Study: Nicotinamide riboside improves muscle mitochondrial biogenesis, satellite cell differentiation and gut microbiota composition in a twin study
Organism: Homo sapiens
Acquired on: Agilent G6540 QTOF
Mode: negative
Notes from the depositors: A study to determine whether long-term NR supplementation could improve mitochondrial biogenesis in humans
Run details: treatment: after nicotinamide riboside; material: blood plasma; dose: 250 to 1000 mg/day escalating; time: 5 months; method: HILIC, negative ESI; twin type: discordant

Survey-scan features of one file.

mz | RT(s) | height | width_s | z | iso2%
144.992 | 322 | 3.4e3 | 18 | - | -
162.983 | 323 | 2.5e3 | 21 | - | -
326.990 | 323 | 2.1e3 | 24 | - | -
84.009 | 323 | 1.9e3 | 12 | - | -
472.998 | 324 | 1.5e3 | 52 | - | -
294.986 | 325 | 1.8e3 | 27 | - | -
215.033 | 326 | 2.1e4 | 19 | - | -
113.025 | 326 | 2.1e3 | 16 | - | -
390.999 | 326 | 1.6e3 | 21 | - | -
366.110 | 326 | 1.8e3 | 13 | - | -
226.995 | 327 | 1.4e3 | 18 | - | -
341.001 | 329 | 1.5e3 | 8 | - | -
418.001 | 330 | 1.6e3 | 4 | - | -
124.007 | 331 | 8.7e3 | 3 | - | -
271.004 | 331 | 4.0e3 | 2 | - | -
564.998 | 331 | 1.7e3 | 6 | - | -
180.974 | 338 | 2.2e3 | 4 | - | -
316.949 | 338 | 1.9e3 | 5 | - | -
248.961 | 339 | 4.0e3 | 8 | - | -
318.983 | 342 | 1.5e3 | 3 | - | -
244.987 | 347 | 2.1e3 | 38 | - | -
244.989 | 348 | 1.7e3 | 9 | - | -
432.995 | 348 | 1.6e3 | 15 | - | -
315.041 | 348 | 1.6e3 | 3 | - | -
276.993 | 348 | 1.6e3 | 10 | - | -
118.051 | 356 | 3.8e3 | 3 | - | -
186.038 | 356 | 1.4e3 | 2 | - | -
259.091 | 357 | 1.4e3 | 2 | - | -
170.991 | 364 | 2.8e3 | 7 | - | -
264.993 | 371 | 1.8e3 | 87 | - | -
408.993 | 372 | 1.6e3 | 10 | - | -
145.062 | 376 | 3.7e4 | 3 | 1 | -
313.114 | 376 | 5.8e3 | 3 | 1 | -
213.050 | 376 | 2.9e3 | 4 | - | -
170.991 | 376 | 1.5e3 | 4 | - | -
324.995 | 377 | 1.4e3 | 23 | - | -
187.942 | 378 | 1.7e3 | 19 | - | -
104.035 | 379 | 2.3e3 | 2 | - | -
131.046 | 382 | 1.5e3 | 3 | - | -
138.985 | 383 | 4.7e3 | 10 | - | -
231.932 | 383 | 4.4e3 | 23 | - | -
691.012 | 384 | 8.2e3 | 7 | 1 | 14
343.995 | 384 | 3.4e4 | 9 | - | -
1037.021 | 384 | 4.4e3 | 6 | 1 | 27
342.001 | 384 | 2.6e3 | 10 | - | -
689.005 | 384 | 2.5e3 | 9 | - | -
1036.017 | 384 | 2.2e3 | 6 | - | -
690.005 | 385 | 3.8e3 | 9 | - | -
1059.004 | 386 | 1.7e3 | 10 | 1 | -
344.998 | 386 | 5.9e3 | 10 | 1 | 16
712.996 | 387 | 2.7e3 | 15 | 1 | -
366.988 | 388 | 2.1e3 | 23 | - | -
174.089 | 391 | 1.7e3 | 3 | - | -
254.984 | 391 | 1.5e3 | 3 | - | -
244.988 | 392 | 1.9e3 | 28 | - | -
390.999 | 392 | 1.5e3 | 5 | - | -
326.991 | 394 | 1.4e3 | 78 | - | -
308.997 | 397 | 1.4e3 | 37 | - | -
215.068 | 402 | 3.0e3 | 3 | - | -
154.062 | 417 | 6.9e3 | 4 | - | -
173.105 | 427 | 2.0e3 | 3 | - | -
244.988 | 445 | 1.4e3 | 53 | - | -
352.997 | 451 | 1.8e3 | 4 | - | -
356.996 | 451 | 1.8e3 | 9 | - | -
158.979 | 453 | 2.4e3 | 6 | - | -
272.959 | 454 | 1.4e3 | 3 | - | -
347.002 | 459 | 3.7e3 | 3 | 1 | 53
264.992 | 474 | 1.5e3 | 17 | - | -
194.928 | 475 | 3.3e4 | 3 | - | -
96.960 | 475 | 9.4e3 | 4 | - | -
196.925 | 475 | 2.6e3 | 4 | - | -
216.910 | 475 | 2.3e3 | 4 | - | -
304.914 | 486 | 4.3e3 | 5 | - | -
434.873 | 486 | 3.0e3 | 5 | - | -
174.956 | 487 | 4.6e3 | 7 | - | -
538.831 | 487 | 1.8e3 | 4 | - | -
264.992 | 537 | 1.6e3 | 101 | - | -
944.944 | 643 | 2.4e3 | 4 | 1 | -
994.941 | 645 | 1.9e3 | 7 | 1 | -
344.982 | 650 | 1.5e3 | 3 | - | -
294.985 | 658 | 1.9e3 | 12 | - | -
485.000 | 659 | 1.4e3 | 17 | - | -
500.995 | 659 | 1.4e3 | 26 | - | -
394.987 | 660 | 2.0e3 | 39 | - | -
474.998 | 661 | 1.5e3 | 26 | - | -
318.990 | 661 | 1.6e3 | 10 | - | -
400.993 | 661 | 1.6e3 | 17 | - | -
368.990 | 661 | 1.5e3 | 7 | - | -
416.997 | 663 | 1.7e3 | 42 | - | -
262.994 | 663 | 1.7e3 | 11 | - | -
634.999 | 663 | 1.5e3 | 78 | - | -
230.988 | 663 | 1.5e3 | 47 | - | -
458.993 | 666 | 1.7e3 | 15 | - | -
470.995 | 666 | 1.6e3 | 31 | - | -
244.987 | 667 | 2.7e3 | 50 | - | -
306.995 | 667 | 1.7e3 | 38 | - | -
346.996 | 667 | 1.6e3 | 19 | - | -
480.995 | 667 | 1.5e3 | 20 | - | -
424.994 | 668 | 1.7e3 | 3 | - | -
468.994 | 668 | 1.6e3 | 25 | - | -
610.999 | 668 | 1.5e3 | 87 | - | -
769.003 | 669 | 1.6e3 | 73 | - | -
434.994 | 669 | 1.6e3 | 24 | - | -
318.985 | 669 | 1.9e3 | 15 | - | -
438.996 | 669 | 1.6e3 | 19 | - | -
294.984 | 670 | 2.2e3 | 12 | - | -
370.996 | 670 | 1.7e3 | 39 | - | -
490.995 | 670 | 1.6e3 | 27 | - | -
502.996 | 670 | 1.5e3 | 45 | - | -
462.998 | 670 | 1.5e3 | 21 | - | -
572.998 | 670 | 1.5e3 | 20 | - | -
554.999 | 670 | 1.5e3 | 39 | - | -
863.006 | 671 | 1.6e3 | 26 | - | -
372.995 | 672 | 2.0e3 | 30 | - | -
464.997 | 672 | 1.5e3 | 37 | - | -
400.995 | 674 | 1.6e3 | 4 | - | -
619.001 | 674 | 1.5e3 | 48 | - | -
324.993 | 674 | 1.6e3 | 37 | - | -
681.000 | 674 | 1.5e3 | 56 | - | -
474.994 | 674 | 1.4e3 | 33 | - | -
194.989 | 675 | 2.7e3 | 51 | - | -
344.984 | 675 | 2.1e3 | 24 | - | -
456.994 | 675 | 1.7e3 | 76 | - | -
651.002 | 675 | 1.5e3 | 34 | - | -
676.999 | 675 | 1.4e3 | 31 | - | -
422.997 | 675 | 1.8e3 | 27 | - | -
586.999 | 675 | 1.6e3 | 42 | - | -
302.989 | 675 | 1.5e3 | 40 | - | -
541.001 | 675 | 1.5e3 | 5 | - | -
488.995 | 677 | 1.6e3 | 40 | - | -
721.001 | 677 | 1.5e3 | 59 | - | -
576.998 | 677 | 1.4e3 | 46 | - | -
450.993 | 677 | 1.7e3 | 27 | - | -
378.996 | 677 | 1.7e3 | 66 | - | -
528.998 | 677 | 1.5e3 | 40 | - | -
376.990 | 678 | 2.3e3 | 61 | - | -
322.995 | 678 | 1.5e3 | 33 | - | -
455.002 | 678 | 1.5e3 | 7 | - | -
520.996 | 679 | 1.6e3 | 15 | - | -
534.999 | 679 | 1.5e3 | 28 | - | -
449.001 | 679 | 1.5e3 | 5 | - | -
524.995 | 679 | 1.5e3 | 64 | - | -
410.995 | 679 | 1.5e3 | 48 | - | -
664.998 | 679 | 1.4e3 | 37 | - | -
402.996 | 680 | 1.6e3 | 35 | - | -
641.000 | 680 | 1.5e3 | 38 | - | -
472.996 | 680 | 1.5e3 | 43 | - | -
526.997 | 680 | 1.4e3 | 30 | - | -
642.999 | 680 | 1.4e3 | 61 | - | -
663.001 | 680 | 1.6e3 | 42 | - | -
426.988 | 680 | 1.5e3 | 12 | - | -
396.994 | 681 | 1.5e3 | 37 | - | -
616.998 | 682 | 1.5e3 | 80 | - | -
530.998 | 682 | 1.5e3 | 44 | - | -
600.995 | 682 | 1.5e3 | 16 | - | -
268.987 | 683 | 2.2e3 | 86 | - | -
336.990 | 683 | 1.7e3 | 37 | - | -
638.997 | 684 | 1.5e3 | 6 | - | -
807.001 | 684 | 1.5e3 | 14 | - | -
468.992 | 685 | 1.6e3 | 8 | - | -
542.997 | 685 | 1.5e3 | 59 | - | -
632.998 | 685 | 1.6e3 | 17 | - | -
262.993 | 686 | 1.5e3 | 22 | - | -
582.997 | 686 | 1.5e3 | 49 | - | -
695.002 | 686 | 1.5e3 | 26 | - | -
648.999 | 686 | 1.5e3 | 48 | - | -
484.997 | 688 | 1.7e3 | 30 | - | -
566.998 | 688 | 1.6e3 | 49 | - | -
645.002 | 688 | 1.4e3 | 61 | - | -
454.998 | 689 | 1.7e3 | 46 | - | -
314.990 | 689 | 1.9e3 | 37 | - | -
458.992 | 689 | 1.7e3 | 39 | - | -
480.995 | 690 | 1.7e3 | 24 | - | -
486.998 | 690 | 1.5e3 | 44 | - | -
548.998 | 690 | 1.5e3 | 59 | - | -
318.987 | 691 | 2.1e3 | 31 | - | -
500.998 | 691 | 1.8e3 | 18 | - | -
466.996 | 691 | 1.6e3 | 48 | - | -
544.995 | 691 | 1.5e3 | 31 | - | -
420.996 | 692 | 1.5e3 | 28 | - | -
322.995 | 692 | 1.9e3 | 25 | - | -
522.995 | 693 | 1.7e3 | 57 | - | -
540.994 | 693 | 1.6e3 | 39 | - | -
514.998 | 693 | 1.5e3 | 83 | - | -
486.992 | 693 | 1.5e3 | 5 | - | -
341.000 | 694 | 1.5e3 | 10 | - | -
226.994 | 694 | 1.5e3 | 39 | - | -
332.995 | 694 | 1.5e3 | 7 | - | -
448.996 | 695 | 1.5e3 | 29 | - | -
536.998 | 695 | 1.4e3 | 45 | - | -
390.999 | 696 | 1.9e3 | 23 | - | -
386.991 | 696 | 1.5e3 | 15 | - | -
470.999 | 696 | 1.5e3 | 7 | - | -
300.994 | 696 | 1.8e3 | 45 | - | -
438.992 | 696 | 1.5e3 | 4 | - | -
490.995 | 697 | 1.7e3 | 29 | - | -
396.992 | 697 | 1.6e3 | 19 | - | -
392.991 | 698 | 1.6e3 | 70 | - | -
417.000 | 698 | 1.6e3 | 7 | - | -
344.987 | 699 | 1.9e3 | 53 | - | -
564.997 | 699 | 1.7e3 | 98 | - | -
438.997 | 699 | 1.6e3 | 4 | - | -
466.999 | 700 | 1.6e3 | 7 | - | -
382.997 | 700 | 1.7e3 | 70 | - | -
516.998 | 700 | 1.5e3 | 30 | - | -
230.988 | 701 | 1.7e3 | 5 | - | -
679.001 | 701 | 1.5e3 | 34 | 1 | -
368.990 | 702 | 1.8e3 | 53 | - | -
424.991 | 702 | 1.5e3 | 12 | - | -
512.998 | 702 | 1.5e3 | 29 | - | -
637.000 | 702 | 1.5e3 | 56 | - | -
482.999 | 703 | 1.7e3 | 23 | - | -
318.991 | 703 | 1.5e3 | 9 | - | -
296.996 | 703 | 1.7e3 | 48 | - | -
418.994 | 703 | 1.7e3 | 94 | - | -
498.999 | 703 | 1.6e3 | 51 | - | -
464.999 | 703 | 1.5e3 | 20 | - | -
340.997 | 704 | 1.6e3 | 78 | - | -
422.998 | 705 | 1.7e3 | 22 | - | -
474.992 | 705 | 1.7e3 | 22 | - | -
394.991 | 705 | 1.6e3 | 24 | - | -
470.993 | 706 | 1.8e3 | 11 | - | -
398.996 | 706 | 1.5e3 | 13 | - | -
444.992 | 707 | 1.6e3 | 32 | - | -
384.992 | 708 | 1.7e3 | 60 | - | -
560.998 | 709 | 1.7e3 | 60 | - | -
360.992 | 710 | 1.6e3 | 42 | - | -
438.991 | 710 | 1.6e3 | 4 | - | -
562.998 | 710 | 1.6e3 | 51 | - | -
659.000 | 710 | 1.4e3 | 31 | - | -
342.994 | 711 | 1.4e3 | 5 | - | -
574.997 | 712 | 1.5e3 | 36 | - | -
455.001 | 713 | 1.5e3 | 3 | - | -
619.003 | 713 | 1.5e3 | 17 | - | -
464.994 | 713 | 1.5e3 | 7 | - | -
496.998 | 713 | 1.5e3 | 81 | - | -
480.994 | 713 | 1.4e3 | 21 | - | -
391.000 | 715 | 1.8e3 | 6 | - | -
306.994 | 716 | 1.6e3 | 13 | - | -
612.998 | 717 | 1.6e3 | 23 | - | -
422.999 | 718 | 1.9e3 | 17 | - | -
470.997 | 718 | 1.5e3 | 5 | - | -
447.000 | 718 | 1.7e3 | 6 | - | -
306.999 | 718 | 1.7e3 | 25 | - | -
546.997 | 719 | 1.6e3 | 82 | - | -
506.995 | 719 | 1.6e3 | 61 | - | -
354.993 | 719 | 1.5e3 | 29 | - | -
484.992 | 719 | 1.4e3 | 8 | - | -
408.993 | 720 | 2.0e3 | 80 | - | -
226.995 | 720 | 1.5e3 | 5 | - | -
406.994 | 721 | 1.7e3 | 50 | - | -
398.998 | 722 | 1.5e3 | 12 | - | -
432.995 | 722 | 1.7e3 | 69 | - | -
300.993 | 722 | 1.7e3 | 32 | - | -
520.994 | 722 | 1.5e3 | 32 | - | -
428.994 | 722 | 1.5e3 | 26 | - | -
470.990 | 722 | 1.5e3 | 6 | - | -
538.996 | 723 | 1.6e3 | 10 | - | -
602.999 | 723 | 1.4e3 | 55 | - | -
338.994 | 724 | 1.7e3 | 52 | - | -
458.994 | 724 | 1.6e3 | 18 | - | -
622.996 | 724 | 1.5e3 | 24 | - | -
296.998 | 725 | 1.8e3 | 6 | - | -
703.003 | 727 | 1.7e3 | 16 | - | -
590.997 | 727 | 1.6e3 | 26 | - | -
390.997 | 727 | 1.6e3 | 24 | - | -
464.998 | 727 | 1.6e3 | 33 | - | -
560.997 | 728 | 1.4e3 | 14 | - | -
506.990 | 729 | 1.9e3 | 14 | - | -
466.996 | 729 | 1.7e3 | 30 | - | -
384.992 | 729 | 1.6e3 | 13 | - | -
280.991 | 729 | 1.5e3 | 10 | - | -
423.002 | 730 | 1.8e3 | 7 | - | -
458.989 | 730 | 1.5e3 | 5 | - | -
344.984 | 731 | 1.9e3 | 6 | - | -
380.995 | 732 | 1.5e3 | 40 | - | -
372.994 | 732 | 1.6e3 | 8 | - | -
386.992 | 733 | 1.6e3 | 32 | - | -
368.990 | 733 | 1.5e3 | 15 | - | -
516.998 | 733 | 1.5e3 | 15 | - | -
422.995 | 734 | 1.7e3 | 11 | - | -
414.999 | 735 | 1.4e3 | 6 | - | -
468.993 | 735 | 1.7e3 | 42 | - | -
390.994 | 736 | 1.6e3 | 11 | - | -
526.995 | 736 | 1.6e3 | 12 | - | -
344.990 | 736 | 1.5e3 | 4 | - | -
485.000 | 738 | 1.6e3 | 7 | - | -
341.002 | 739 | 1.6e3 | 9 | - | -
561.000 | 740 | 1.5e3 | 9 | - | -
338.996 | 741 | 1.5e3 | 9 | - | -
410.990 | 742 | 1.5e3 | 6 | - | -
420.997 | 743 | 1.5e3 | 9 | - | -
532.997 | 744 | 1.8e3 | 60 | - | -
500.994 | 745 | 1.6e3 | 48 | - | -
388.989 | 746 | 1.8e3 | 6 | - | -
218.990 | 746 | 1.6e3 | 6 | - | -
396.994 | 747 | 1.6e3 | 40 | - | -
